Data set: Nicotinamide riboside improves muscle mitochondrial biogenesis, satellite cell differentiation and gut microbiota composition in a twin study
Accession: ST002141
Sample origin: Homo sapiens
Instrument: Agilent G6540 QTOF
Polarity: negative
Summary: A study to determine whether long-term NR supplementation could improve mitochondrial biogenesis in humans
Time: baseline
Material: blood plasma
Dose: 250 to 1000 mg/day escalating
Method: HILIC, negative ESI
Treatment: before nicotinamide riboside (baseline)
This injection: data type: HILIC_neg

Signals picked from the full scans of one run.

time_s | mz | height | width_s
464 | 373.000 | 9.1e2 | 10
464 | 414.998 | 7.7e2 | 18
465 | 472.998 | 8.9e2 | 24
465 | 432.996 | 8.2e2 | 21
465 | 477.005 | 7.9e2 | 6
465 | 468.994 | 8.9e2 | 5
465 | 354.995 | 7.5e2 | 13
466 | 268.987 | 1.1e3 | 6
466 | 341.000 | 1.1e3 | 20
466 | 294.985 | 1.0e3 | 13
466 | 186.104 | 9.9e2 | 6
466 | 528.994 | 7.6e2 | 18
467 | 664.997 | 8.6e2 | 8
467 | 338.994 | 8.2e2 | 13
468 | 332.998 | 8.0e2 | 18
468 | 350.993 | 1.1e3 | 18
468 | 440.996 | 1.1e3 | 12
468 | 813.006 | 9.2e2 | 4
468 | 388.989 | 8.7e2 | 5
468 | 470.996 | 7.9e2 | 13
468 | 368.990 | 7.7e2 | 13
469 | 524.998 | 8.2e2 | 30
469 | 400.993 | 8.1e2 | 7
469 | 516.998 | 7.6e2 | 18
470 | 244.986 | 8.7e2 | 5
470 | 528.999 | 8.5e2 | 19
470 | 697.007 | 7.5e2 | 6
471 | 406.995 | 8.1e2 | 7
471 | 484.996 | 8.3e2 | 21
472 | 448.998 | 8.2e2 | 6
472 | 544.998 | 8.0e2 | 16
472 | 446.995 | 7.9e2 | 18
473 | 576.994 | 7.8e2 | 5
473 | 723.002 | 7.6e2 | 15
473 | 603.006 | 8.3e2 | 6
474 | 453.001 | 8.4e2 | 5
474 | 450.992 | 8.4e2 | 22
474 | 364.997 | 8.1e2 | 6
474 | 605.000 | 8.1e2 | 14
474 | 440.993 | 7.6e2 | 10
474 | 302.993 | 8.4e2 | 4
475 | 336.860 | 1.0e3 | 3
476 | 466.990 | 8.6e2 | 10
476 | 374.992 | 1.0e3 | 15
476 | 314.989 | 7.6e2 | 6
477 | 382.994 | 8.3e2 | 3
477 | 418.996 | 8.0e2 | 13
479 | 406.991 | 8.8e2 | 5
479 | 386.991 | 8.2e2 | 13
479 | 530.998 | 7.9e2 | 16
479 | 300.992 | 1.0e3 | 30
479 | 468.990 | 8.9e2 | 21
480 | 455.000 | 8.1e2 | 42
480 | 298.995 | 7.9e2 | 5
480 | 636.998 | 7.7e2 | 19
480 | 484.991 | 9.0e2 | 6
480 | 600.998 | 8.1e2 | 9
480 | 588.999 | 7.5e2 | 17
481 | 228.993 | 8.9e2 | 6
481 | 318.984 | 7.9e2 | 20
481 | 324.997 | 7.8e2 | 6
482 | 92.007 | 8.5e2 | 4
482 | 314.989 | 7.8e2 | 9
482 | 388.998 | 7.6e2 | 10
482 | 768.998 | 7.5e2 | 7
484 | 470.993 | 9.3e2 | 14
484 | 324.993 | 1.0e3 | 10
484 | 605.001 | 7.8e2 | 31
484 | 586.997 | 7.6e2 | 24
485 | 118.992 | 8.4e2 | 4
487 | 538.831 | 9.7e2 | 6
487 | 376.987 | 8.2e2 | 21
490 | 370.995 | 8.6e2 | 18
491 | 440.995 | 8.6e2 | 9
491 | 419.002 | 1.0e3 | 4
491 | 436.994 | 8.9e2 | 27
491 | 613.000 | 8.0e2 | 21
493 | 344.980 | 7.5e2 | 7
495 | 418.994 | 1.1e3 | 7
495 | 524.998 | 8.4e2 | 17
495 | 294.984 | 9.7e2 | 20
495 | 563.000 | 9.2e2 | 15
495 | 162.840 | 7.7e2 | 10
495 | 518.993 | 7.6e2 | 12
496 | 422.997 | 8.9e2 | 18
496 | 268.988 | 8.8e2 | 13
496 | 356.998 | 8.2e2 | 4
496 | 456.998 | 7.5e2 | 9
496 | 318.983 | 8.5e2 | 9
496 | 472.999 | 8.3e2 | 35
499 | 534.998 | 8.3e2 | 7
500 | 268.985 | 7.6e2 | 33
501 | 500.995 | 9.0e2 | 9
501 | 466.999 | 8.0e2 | 12
501 | 508.991 | 7.7e2 | 32
501 | 512.999 | 7.6e2 | 6
501 | 358.994 | 9.7e2 | 4
501 | 598.994 | 8.3e2 | 8
501 | 406.992 | 8.0e2 | 14
501 | 432.999 | 7.8e2 | 10
503 | 376.982 | 8.2e2 | 6
503 | 192.990 | 7.5e2 | 14
504 | 350.992 | 8.7e2 | 28
505 | 300.993 | 8.2e2 | 62
506 | 356.986 | 8.8e2 | 6
506 | 488.994 | 8.1e2 | 21
506 | 440.997 | 8.0e2 | 14
506 | 294.986 | 1.0e3 | 12
507 | 390.999 | 1.1e3 | 24
507 | 532.996 | 8.3e2 | 15
507 | 426.987 | 8.2e2 | 9
508 | 338.994 | 9.0e2 | 4
508 | 244.987 | 8.6e2 | 13
508 | 811.012 | 8.2e2 | 7
508 | 499.000 | 7.8e2 | 15
508 | 432.996 | 7.8e2 | 42
509 | 296.998 | 8.3e2 | 20
509 | 360.991 | 8.2e2 | 12
510 | 274.994 | 7.7e2 | 16
510 | 478.999 | 7.6e2 | 6
510 | 528.995 | 7.9e2 | 6
511 | 318.987 | 8.6e2 | 13
511 | 396.995 | 8.0e2 | 9
512 | 526.999 | 7.8e2 | 10
512 | 308.998 | 9.4e2 | 15
512 | 368.984 | 7.6e2 | 9
513 | 374.989 | 9.3e2 | 20
513 | 682.993 | 8.0e2 | 11
513 | 468.994 | 7.7e2 | 13
514 | 276.993 | 1.1e3 | 7
514 | 566.992 | 8.4e2 | 15
514 | 474.994 | 8.4e2 | 20
515 | 244.987 | 1.0e3 | 6
515 | 464.994 | 8.7e2 | 7
515 | 294.983 | 8.6e2 | 10
515 | 376.990 | 9.1e2 | 21
515 | 500.997 | 8.3e2 | 10
516 | 400.990 | 9.4e2 | 12
518 | 478.992 | 8.2e2 | 4
518 | 332.998 | 7.6e2 | 35
518 | 490.993 | 8.3e2 | 33
518 | 476.990 | 7.5e2 | 11
518 | 298.995 | 7.5e2 | 27
519 | 342.991 | 9.7e2 | 15
519 | 416.997 | 9.6e2 | 22
519 | 268.987 | 8.9e2 | 9
519 | 695.003 | 7.5e2 | 5
520 | 733.009 | 8.2e2 | 17
521 | 306.996 | 7.7e2 | 9
522 | 374.990 | 8.9e2 | 21
522 | 595.003 | 7.5e2 | 12
523 | 452.995 | 9.4e2 | 50
523 | 660.998 | 8.0e2 | 15
524 | 408.993 | 1.1e3 | 20
524 | 418.993 | 1.1e3 | 6
524 | 338.997 | 7.6e2 | 14
525 | 602.993 | 8.9e2 | 13
525 | 474.988 | 7.6e2 | 8
526 | 468.994 | 8.8e2 | 16
526 | 386.994 | 7.6e2 | 26
526 | 326.989 | 1.0e3 | 6
526 | 356.997 | 8.0e2 | 7
527 | 464.998 | 7.9e2 | 24
527 | 372.994 | 7.6e2 | 5
528 | 390.997 | 9.9e2 | 25
528 | 473.000 | 8.8e2 | 11
528 | 218.987 | 7.5e2 | 9
528 | 256.986 | 8.5e2 | 24
528 | 544.995 | 8.2e2 | 9
528 | 302.989 | 8.2e2 | 15
529 | 318.984 | 8.9e2 | 7
529 | 458.995 | 7.8e2 | 11
529 | 382.998 | 8.5e2 | 23
530 | 513.000 | 8.2e2 | 18
531 | 454.996 | 8.4e2 | 28
531 | 584.997 | 8.2e2 | 24
531 | 400.991 | 7.9e2 | 5
531 | 394.988 | 7.7e2 | 12
531 | 440.997 | 8.8e2 | 15
532 | 505.003 | 7.9e2 | 7
533 | 324.993 | 8.6e2 | 41
534 | 540.994 | 7.9e2 | 5
534 | 443.001 | 7.8e2 | 4
534 | 735.008 | 9.0e2 | 8
534 | 437.001 | 8.7e2 | 12
534 | 618.997 | 7.9e2 | 3
534 | 492.999 | 7.8e2 | 6
535 | 537.001 | 8.3e2 | 12
535 | 727.009 | 7.8e2 | 4
535 | 596.996 | 7.8e2 | 16
535 | 388.997 | 7.5e2 | 10
537 | 563.000 | 8.5e2 | 12
537 | 294.985 | 7.9e2 | 8
538 | 522.998 | 8.8e2 | 17
538 | 617.002 | 7.8e2 | 12
538 | 564.996 | 7.8e2 | 12
539 | 384.993 | 9.8e2 | 12
539 | 259.001 | 9.5e2 | 19
539 | 440.991 | 8.0e2 | 6
539 | 718.998 | 7.6e2 | 11
540 | 268.987 | 9.7e2 | 4
540 | 396.993 | 8.3e2 | 15
540 | 244.987 | 9.0e2 | 29
542 | 423.002 | 8.7e2 | 13
542 | 480.996 | 8.3e2 | 14
543 | 406.994 | 9.4e2 | 32
543 | 356.992 | 8.2e2 | 26
543 | 368.992 | 9.0e2 | 25
544 | 450.993 | 8.2e2 | 37
544 | 514.998 | 7.9e2 | 6
545 | 306.999 | 7.6e2 | 11
546 | 256.985 | 8.1e2 | 3
547 | 408.993 | 1.0e3 | 19
547 | 226.994 | 8.4e2 | 22
547 | 532.997 | 8.0e2 | 43
547 | 568.999 | 7.8e2 | 12
548 | 418.991 | 9.0e2 | 6
548 | 502.998 | 8.5e2 | 22
548 | 499.000 | 8.4e2 | 7
548 | 350.989 | 8.2e2 | 5
548 | 274.994 | 7.7e2 | 10
548 | 626.997 | 8.2e2 | 18
549 | 565.003 | 8.5e2 | 12
549 | 388.997 | 8.2e2 | 21
549 | 294.988 | 7.7e2 | 8
550 | 456.994 | 9.3e2 | 28
550 | 482.993 | 8.6e2 | 29
550 | 432.995 | 1.0e3 | 11
551 | 326.991 | 1.0e3 | 29
551 | 314.990 | 1.1e3 | 8
551 | 418.995 | 9.1e2 | 13
551 | 473.000 | 8.2e2 | 13
553 | 374.994 | 8.0e2 | 10
553 | 454.997 | 8.2e2 | 13
555 | 308.998 | 1.1e3 | 13
555 | 486.995 | 8.7e2 | 5
556 | 490.997 | 8.7e2 | 37
556 | 350.994 | 7.6e2 | 7
556 | 230.988 | 7.6e2 | 4
556 | 296.996 | 7.5e2 | 17
557 | 341.001 | 9.1e2 | 15
558 | 468.999 | 1.0e3 | 23
559 | 599.002 | 7.6e2 | 4
559 | 458.994 | 7.7e2 | 7
560 | 707.002 | 7.6e2 | 20
560 | 451.002 | 7.6e2 | 5
561 | 230.987 | 8.3e2 | 12
561 | 514.997 | 7.9e2 | 12
562 | 396.994 | 9.0e2 | 18
562 | 554.996 | 7.6e2 | 16
563 | 352.992 | 8.9e2 | 12
563 | 244.990 | 8.6e2 | 13
563 | 567.002 | 8.0e2 | 9
564 | 268.986 | 9.5e2 | 19
564 | 350.990 | 8.8e2 | 8
564 | 432.989 | 8.0e2 | 7
564 | 550.997 | 8.3e2 | 23
565 | 294.984 | 9.4e2 | 15
565 | 342.984 | 8.2e2 | 9
565 | 582.986 | 8.2e2 | 6
565 | 474.997 | 8.1e2 | 23
565 | 404.998 | 7.6e2 | 4
566 | 434.993 | 7.7e2 | 11
567 | 422.996 | 9.6e2 | 5
567 | 586.994 | 8.0e2 | 5
567 | 597.000 | 8.7e2 | 12
568 | 400.998 | 9.4e2 | 18
568 | 453.002 | 8.3e2 | 12
568 | 651.001 | 7.6e2 | 4
568 | 436.991 | 8.5e2 | 6
568 | 504.999 | 8.2e2 | 11
568 | 510.996 | 8.0e2 | 31
569 | 332.998 | 8.4e2 | 26
569 | 524.995 | 7.6e2 | 22
570 | 416.995 | 7.9e2 | 36
572 | 473.002 | 8.9e2 | 11
572 | 300.991 | 9.4e2 | 7
572 | 464.995 | 7.8e2 | 15
572 | 489.002 | 7.8e2 | 5
573 | 338.995 | 7.9e2 | 9
574 | 318.985 | 9.0e2 | 10
574 | 376.988 | 8.8e2 | 17
574 | 502.993 | 8.4e2 | 13
574 | 355.006 | 8.0e2 | 7
575 | 259.000 | 8.0e2 | 5
575 | 566.997 | 8.0e2 | 6
575 | 518.995 | 7.5e2 | 20
575 | 368.993 | 8.1e2 | 13
575 | 466.994 | 7.8e2 | 20
576 | 372.997 | 8.2e2 | 6
577 | 374.991 | 1.2e3 | 23
578 | 302.988 | 7.7e2 | 19
578 | 580.994 | 7.7e2 | 4
579 | 308.998 | 1.0e3 | 45
579 | 391.000 | 8.9e2 | 33
579 | 556.994 | 7.7e2 | 5
579 | 370.994 | 8.2e2 | 15
580 | 516.993 | 8.4e2 | 7
580 | 449.000 | 7.7e2 | 31
580 | 488.995 | 7.5e2 | 17
581 | 384.993 | 8.1e2 | 19
581 | 326.991 | 1.0e3 | 13
581 | 418.993 | 8.2e2 | 7
582 | 256.988 | 7.5e2 | 20
583 | 350.994 | 1.0e3 | 13
583 | 540.997 | 8.1e2 | 11
583 | 344.990 | 8.0e2 | 10
583 | 504.998 | 7.6e2 | 7
583 | 356.996 | 9.3e2 | 7
583 | 324.991 | 8.7e2 | 8
584 | 368.989 | 8.6e2 | 8
584 | 226.993 | 8.5e2 | 10
584 | 452.995 | 8.0e2 | 35
584 | 472.997 | 7.9e2 | 17
584 | 432.994 | 7.7e2 | 4
585 | 294.986 | 8.9e2 | 17
585 | 352.988 | 8.2e2 | 17
586 | 420.998 | 9.1e2 | 6
586 | 506.989 | 7.6e2 | 13
587 | 344.985 | 7.7e2 | 10
587 | 350.988 | 1.0e3 | 5
588 | 357.000 | 8.0e2 | 4
588 | 341.001 | 7.7e2 | 19
589 | 584.997 | 8.7e2 | 9
589 | 422.998 | 7.7e2 | 12
590 | 358.995 | 1.2e3 | 90
590 | 388.989 | 9.0e2 | 5
590 | 438.995 | 8.6e2 | 32
590 | 583.001 | 7.9e2 | 10
591 | 368.988 | 9.2e2 | 12
591 | 430.999 | 7.5e2 | 17
592 | 632.994 | 8.6e2 | 7
592 | 350.992 | 8.5e2 | 8
594 | 244.987 | 1.0e3 | 21
594 | 440.996 | 1.0e3 | 13
594 | 600.994 | 7.8e2 | 15
594 | 514.997 | 7.8e2 | 13
594 | 490.995 | 8.0e2 | 49
595 | 406.994 | 8.4e2 | 26
595 | 432.994 | 8.3e2 | 13
595 | 372.996 | 8.2e2 | 7
595 | 636.996 | 8.2e2 | 11
595 | 360.993 | 8.0e2 | 12
595 | 300.993 | 7.9e2 | 15
595 | 546.999 | 7.8e2 | 6
596 | 356.997 | 9.2e2 | 10
597 | 336.989 | 7.8e2 | 11
597 | 565.004 | 8.6e2 | 6
597 | 294.983 | 7.7e2 | 6
598 | 484.996 | 8.3e2 | 18
598 | 324.996 | 7.6e2 | 6
599 | 618.995 | 8.2e2 | 12
599 | 322.994 | 7.5e2 | 7
600 | 256.988 | 1.1e3 | 5
600 | 707.008 | 7.6e2 | 5
600 | 408.992 | 7.6e2 | 4
600 | 331.002 | 8.7e2 | 5
600 | 450.995 | 8.0e2 | 58
600 | 262.993 | 7.7e2 | 8
601 | 364.985 | 7.9e2 | 6
601 | 605.002 | 7.8e2 | 32
601 | 284.997 | 7.6e2 | 7
601 | 418.991 | 7.7e2 | 7
602 | 516.998 | 9.7e2 | 5
602 | 226.995 | 7.6e2 | 14
603 | 388.999 | 7.7e2 | 17
604 | 416.999 | 8.2e2 | 32
605 | 314.990 | 1.1e3 | 14
605 | 350.992 | 7.9e2 | 8
605 | 344.983 | 7.8e2 | 7
605 | 526.996 | 7.6e2 | 13
605 | 472.999 | 7.9e2 | 21
606 | 492.997 | 8.4e2 | 7
606 | 456.992 | 8.0e2 | 9
607 | 338.993 | 9.4e2 | 12
607 | 387.000 | 8.6e2 | 4
607 | 318.986 | 8.3e2 | 6
607 | 534.997 | 8.0e2 | 18
608 | 538.998 | 8.7e2 | 7
608 | 336.994 | 7.8e2 | 8
608 | 503.000 | 7.7e2 | 9
609 | 504.991 | 8.3e2 | 7
609 | 521.002 | 7.7e2 | 18
610 | 294.983 | 8.1e2 | 13
610 | 550.995 | 8.1e2 | 26
611 | 228.992 | 7.7e2 | 29
611 | 218.989 | 1.1e3 | 4
611 | 404.999 | 7.5e2 | 10
611 | 432.996 | 7.5e2 | 13
612 | 696.998 | 8.4e2 | 6
612 | 262.993 | 7.5e2 | 17
612 | 522.999 | 8.0e2 | 18
613 | 737.007 | 7.6e2 | 13
614 | 374.991 | 1.0e3 | 23
614 | 350.992 | 9.4e2 | 17
614 | 783.004 | 7.6e2 | 9
615 | 575.001 | 8.7e2 | 6
616 | 358.996 | 1.0e3 | 28
616 | 607.001 | 8.3e2 | 13
616 | 450.991 | 8.0e2 | 8
